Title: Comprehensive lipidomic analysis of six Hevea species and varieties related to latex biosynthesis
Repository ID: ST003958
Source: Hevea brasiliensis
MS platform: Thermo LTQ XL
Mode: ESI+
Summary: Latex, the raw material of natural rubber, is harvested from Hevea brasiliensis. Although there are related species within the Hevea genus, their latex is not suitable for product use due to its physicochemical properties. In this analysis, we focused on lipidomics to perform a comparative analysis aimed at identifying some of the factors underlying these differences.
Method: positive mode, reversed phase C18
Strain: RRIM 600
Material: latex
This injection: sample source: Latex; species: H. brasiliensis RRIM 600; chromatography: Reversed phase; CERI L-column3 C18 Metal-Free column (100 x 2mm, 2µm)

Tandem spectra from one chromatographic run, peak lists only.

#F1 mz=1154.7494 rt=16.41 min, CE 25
```text
110.0786,64.9
161.1918,73.9
182.9277,55.5
186.1404,58.7
304.0159,62.5
325.7946,62.2
351.2267,61.8
573.3770,56.2
745.2725,80.3
1106.6553,92.8
1118.6332,69.8
1129.9120,100.0
```

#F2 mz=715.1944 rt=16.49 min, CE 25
```text
108.0728,17.0
108.8482,17.8
111.9240,20.2
121.0278,100.0
122.9975,20.3
210.0913,23.1
214.0479,22.3
236.9127,21.3
250.7710,20.0
327.2604,19.7
387.6646,21.1
488.5359,20.1
589.2386,19.2
697.1847,72.6
```

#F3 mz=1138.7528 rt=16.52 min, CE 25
```text
124.0143,46.1
134.1023,44.8
138.0406,44.7
176.9968,45.1
179.1063,45.7
309.2240,50.9
327.1814,49.3
563.2169,89.6
675.3491,100.0
714.5478,46.5
788.9464,50.5
899.4995,56.4
915.0486,49.8
1027.5756,52.3
1129.9023,94.0
```

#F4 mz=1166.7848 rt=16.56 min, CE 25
```text
296.0823,49.8
468.7785,55.1
487.2831,47.7
658.7433,65.5
933.8107,64.3
1129.9099,100.0
```

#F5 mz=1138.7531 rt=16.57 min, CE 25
```text
119.9381,50.8
127.0424,54.5
159.8204,52.3
293.2778,58.9
337.6755,44.1
619.2833,100.0
651.8345,50.8
675.3442,80.8
728.3226,42.9
731.4124,91.6
860.2111,51.8
973.3270,55.1
1106.6229,66.0
1120.5096,67.9
1129.8724,94.6
```

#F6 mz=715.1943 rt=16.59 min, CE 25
```text
121.0282,63.3
229.8943,13.6
239.8912,11.4
391.9558,13.0
435.1243,16.3
479.1020,17.9
515.8346,14.0
519.5068,13.9
611.7309,12.4
697.1826,100.0
```

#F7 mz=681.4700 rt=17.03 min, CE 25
```text
115.1369,3.5
119.0849,100.0
193.1287,3.3
350.0441,3.9
365.4151,3.7
388.7803,3.7
420.8315,3.9
445.6947,4.2
669.3826,3.6
679.5022,4.9
681.4655,15.2
```

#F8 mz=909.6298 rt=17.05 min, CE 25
```text
164.1167,10.2
209.9879,9.5
229.1533,100.0
288.8715,7.9
309.1187,73.3
342.6906,8.3
474.9243,9.1
550.4297,9.7
565.1311,7.8
645.6526,9.4
706.2856,10.0
782.9512,9.0
899.1635,8.7
```

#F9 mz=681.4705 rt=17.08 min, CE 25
```text
119.0851,100.0
250.1458,5.0
276.8258,4.4
392.6685,4.4
506.3654,5.1
520.3627,4.0
612.9589,5.0
681.4684,18.0
```

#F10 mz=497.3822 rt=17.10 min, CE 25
```text
110.8593,5.9
164.0522,7.4
173.1689,7.1
202.9506,8.8
252.1188,6.9
294.0124,6.5
294.3659,5.8
361.9941,6.3
380.0456,6.0
480.5210,8.8
497.3818,100.0
```

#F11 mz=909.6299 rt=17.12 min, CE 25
```text
183.2038,8.7
229.1536,100.0
244.1236,11.7
252.9816,8.7
279.1930,7.8
309.1199,54.3
310.1048,8.1
418.4409,9.4
488.0017,9.1
563.5668,9.1
601.4007,7.5
624.0449,8.3
```

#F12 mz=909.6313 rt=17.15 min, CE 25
```text
105.0706,7.3
229.1538,100.0
309.1200,66.4
326.8754,8.6
349.8449,9.6
392.3708,9.1
450.1657,10.4
497.6564,9.2
524.3745,9.9
636.0032,8.2
680.3434,9.0
685.7875,8.5
819.4739,9.5
```

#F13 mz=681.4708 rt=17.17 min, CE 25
```text
111.0400,10.2
119.0851,100.0
166.8743,11.9
184.2078,12.8
199.0088,13.2
454.8803,15.2
463.0464,11.5
480.1028,12.0
604.8104,11.3
```

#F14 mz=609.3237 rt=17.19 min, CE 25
```text
116.8971,11.4
144.8334,7.8
161.0223,7.1
166.0719,9.9
173.0692,8.7
194.1110,8.8
264.1945,9.7
281.7124,8.9
428.4990,8.1
609.3253,100.0
```

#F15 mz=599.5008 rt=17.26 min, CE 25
```text
107.9200,12.5
111.8930,14.4
167.1519,12.7
187.1414,12.7
197.9088,12.6
220.9296,13.0
319.3288,14.6
325.2565,15.8
495.2366,13.5
599.5010,100.0
```

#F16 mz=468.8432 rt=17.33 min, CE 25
```text
109.0467,88.7
145.9680,100.0
231.1310,95.4
289.2448,93.8
```

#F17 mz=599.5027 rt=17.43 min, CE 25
```text
102.9361,17.7
191.0011,20.0
485.1289,17.5
523.1048,17.0
565.4955,19.5
599.5052,100.0
```

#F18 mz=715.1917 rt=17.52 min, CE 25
```text
113.1019,16.5
117.9728,16.2
121.0279,100.0
238.8375,17.9
295.8613,17.9
353.9906,14.8
465.2870,17.1
535.0753,15.8
599.5066,28.9
608.1063,17.2
667.6318,15.3
697.1857,89.5
```

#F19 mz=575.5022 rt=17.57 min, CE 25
```text
184.1705,6.5
333.1564,6.4
362.2376,5.8
383.9387,6.0
463.7677,6.2
560.1539,6.5
564.6226,5.5
575.5026,100.0
```

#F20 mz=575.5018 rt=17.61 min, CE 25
```text
107.8456,7.7
120.9760,8.0
175.1970,7.1
194.8589,7.9
222.2502,9.1
232.8504,6.4
291.0818,8.3
297.0492,8.3
297.9395,8.1
325.1499,7.2
395.9456,7.8
397.1738,8.5
575.5024,100.0
```

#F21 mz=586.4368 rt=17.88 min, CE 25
```text
107.9850,4.7
145.0369,4.7
146.8870,5.1
190.2281,4.5
225.9510,5.2
227.7673,5.3
230.7544,5.6
277.9232,5.5
404.4565,5.4
418.2474,19.4
420.8333,4.9
474.3129,93.8
530.3746,68.2
548.8979,5.5
586.4370,100.0
```

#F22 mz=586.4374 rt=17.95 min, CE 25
```text
112.8935,6.2
134.1018,4.7
173.1236,4.7
204.2323,5.0
265.2196,5.2
282.2400,4.7
399.3040,4.6
418.2453,10.6
434.3354,4.5
474.3119,65.2
530.3745,48.1
586.4373,100.0
```

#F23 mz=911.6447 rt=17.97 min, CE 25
```text
131.1273,11.4
160.1423,12.1
226.2329,9.4
229.1538,100.0
241.1309,11.4
309.1194,69.0
331.7157,11.0
363.3186,11.5
377.6691,13.0
405.3016,10.2
407.0225,11.9
447.8145,11.3
485.6839,13.1
684.6692,10.7
```

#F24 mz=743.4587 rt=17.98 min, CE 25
```text
102.9444,18.0
123.8994,19.1
144.1568,17.6
158.1237,15.2
247.8490,15.5
262.7231,15.0
364.3252,17.1
377.0440,17.2
469.5677,16.7
534.3197,17.8
743.4608,100.0
```

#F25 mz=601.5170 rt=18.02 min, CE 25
```text
109.1005,3.6
117.0072,3.3
121.0997,3.5
135.1169,3.2
181.1415,2.7
265.9948,3.1
277.0567,2.7
279.0217,3.6
349.4128,2.6
486.1683,3.2
523.1959,2.7
599.5027,8.9
601.5180,100.0
```

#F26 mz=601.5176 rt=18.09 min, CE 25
```text
105.9210,3.6
106.8641,3.2
121.0977,4.0
139.1648,3.9
149.8684,3.3
253.2185,3.3
371.7199,4.0
390.2122,3.6
437.2678,3.8
457.4715,3.9
499.9452,4.1
599.5082,5.1
601.5177,100.0
```

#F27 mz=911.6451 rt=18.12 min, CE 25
```text
135.1372,7.3
151.1684,8.1
155.1529,7.2
198.1808,8.1
229.1540,100.0
292.7165,7.8
309.1192,66.5
389.1760,7.4
424.4265,8.5
464.0321,8.0
514.7609,9.8
573.2119,8.9
714.8019,8.9
746.3429,8.1
877.4693,9.6
911.6373,10.6
```

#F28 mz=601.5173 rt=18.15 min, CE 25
```text
126.8548,4.8
179.1761,4.5
183.1510,4.2
213.1130,5.3
264.2475,4.8
315.0732,6.1
416.8659,5.0
432.9766,5.1
476.8228,4.5
599.4977,8.4
601.5184,100.0
```

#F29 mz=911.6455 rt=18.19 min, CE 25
```text
133.0660,7.5
226.7775,9.2
229.1537,100.0
251.8267,8.9
287.0546,7.1
309.1195,67.8
330.6591,7.4
344.9175,7.0
460.4758,8.3
597.8075,12.3
613.7178,10.0
715.2148,6.6
```

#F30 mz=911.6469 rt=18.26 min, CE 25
```text
117.1151,8.0
129.8342,8.2
130.1340,7.7
133.8492,8.1
148.8608,8.2
162.1252,7.6
172.1814,12.7
229.1535,100.0
309.1189,56.6
368.8331,8.7
417.3484,8.5
506.1992,10.2
620.2283,10.6
627.6957,8.8
689.3080,8.6
759.6888,10.4
```
